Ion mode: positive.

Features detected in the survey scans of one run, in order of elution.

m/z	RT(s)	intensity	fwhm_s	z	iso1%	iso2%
128.952	242	5.1e1	8	-	-	-
409.181	242	3.4e1	3	-	-	-
111.019	242	2.9e1	8	-	-	-
561.041	243	5.3e1	3	-	-	-
416.231	243	4.3e1	3	-	-	-
417.239	243	2.4e1	4	-	-	-
433.107	244	7.3e1	6	-	-	-
451.127	244	6.6e1	4	-	-	-
665.083	244	2.9e1	3	-	-	-
771.178	244	2.0e1	5	-	-	-
957.131	244	7.2e1	2	-	-	-
587.134	244	7.0e1	5	-	-	-
1294.186	245	3.9e1	3	-	-	-
435.011	245	2.0e1	5	-	-	-
728.207	246	8.0e1	3	-	-	-
436.018	246	6.0e1	3	-	-	-
304.167	246	5.9e1	3	-	-	-
788.240	246	5.1e1	3	-	-	-
640.273	246	3.5e1	4	-	-	-
641.288	247	1.8e1	5	-	-	-
169.049	248	4.8e1	3	-	-	-
447.089	248	4.8e1	3	-	-	-
113.965	248	3.9e1	6	-	-	-
481.097	248	3.1e1	4	-	-	-
401.164	248	2.8e1	5	-	-	-
177.058	248	1.7e1	3	-	-	-
151.040	248	8.4e1	4	-	-	-
642.278	249	2.2e1	3	-	-	-
1151.283	250	7.9e1	3	-	-	-
445.108	250	4.4e1	4	-	-	-
653.191	250	1.7e1	3	-	-	-
567.354	250	8.4e1	4	-	-	-
1747.362	250	5.8e1	3	1	63	-
603.121	250	5.2e1	6	-	-	-
549.158	250	4.9e1	5	-	-	-
592.610	250	4.6e1	3	-	-	-
588.142	250	4.5e1	4	-	-	-
619.074	251	7.7e1	5	-	-	-
664.068	251	6.6e1	4	-	-	-
603.108	251	5.5e1	5	-	-	-
593.125	251	4.5e1	3	-	-	-
303.141	251	6.8e1	3	-	-	-
181.048	252	8.4e1	3	-	-	-
159.101	252	5.0e1	3	-	-	-
757.208	253	9.0e1	5	-	-	-
186.956	253	2.9e1	5	-	-	-
158.962	255	7.4e1	28	-	-	-
592.245	255	4.6e1	3	-	-	-
481.127	255	2.0e1	3	-	-	-
168.065	255	3.9e1	3	-	-	-
1836.390	257	7.1e1	4	1	142	-
449.104	257	6.9e1	5	-	-	-
1839.406	257	4.4e1	4	-	-	-
1840.378	257	2.1e1	3	-	-	-
1213.310	258	4.4e1	2	-	-	-
1211.300	258	8.5e1	4	-	-	-
1245.229	258	7.1e1	5	-	-	-
651.086	258	6.3e1	5	-	-	-
946.155	258	1.9e1	3	-	-	-
325.049	259	2.6e1	3	-	-	-
540.189	259	3.0e1	4	-	-	-
694.091	259	2.7e1	3	-	-	-
279.167	260	6.3e1	3	-	-	-
817.216	260	3.2e1	5	-	-	-
128.951	261	3.9e1	5	-	-	-
141.961	261	3.2e1	6	-	-	-
401.162	261	2.0e1	4	-	-	-
611.161	262	5.8e1	4	-	-	-
113.966	262	4.4e1	5	-	-	-
111.019	262	2.8e1	6	-	-	-
741.208	262	7.0e1	3	-	-	-
197.081	263	9.0e1	3	-	-	-
597.180	263	8.8e1	3	-	-	-
536.231	263	7.0e1	4	-	-	-
779.176	263	6.0e1	3	1	52	-
756.187	264	6.7e1	3	-	-	-
518.218	264	5.9e1	4	-	-	-
105.033	264	5.8e1	3	-	-	-
1381.359	265	2.9e1	3	-	-	-
1465.278	265	6.0e1	3	-	-	-
1464.309	265	4.6e1	5	-	-	-
657.169	265	3.4e1	5	-	-	-
1926.431	265	2.8e1	2	-	-	-
1575.395	265	2.6e1	4	-	-	-
810.187	265	2.4e1	3	-	-	-
1467.315	265	2.3e1	3	-	-	-
625.770	266	7.7e1	2	-	-	-
1271.322	266	6.0e1	3	1	61	-
623.138	266	4.7e1	5	-	-	-
652.121	266	2.2e1	5	-	-	-
819.189	266	6.5e1	4	-	-	-
219.101	267	7.2e1	4	-	-	-
804.426	268	3.9e1	5	3	85	-
918.370	269	2.9e1	6	-	-	-
141.956	269	2.8e1	4	-	-	-
346.230	269	2.7e1	3	-	-	-
737.082	269	5.2e1	6	-	-	-
593.154	269	4.6e1	3	-	-	-
737.752	269	1.8e1	4	-	-	-
128.953	270	4.5e1	13	-	-	-
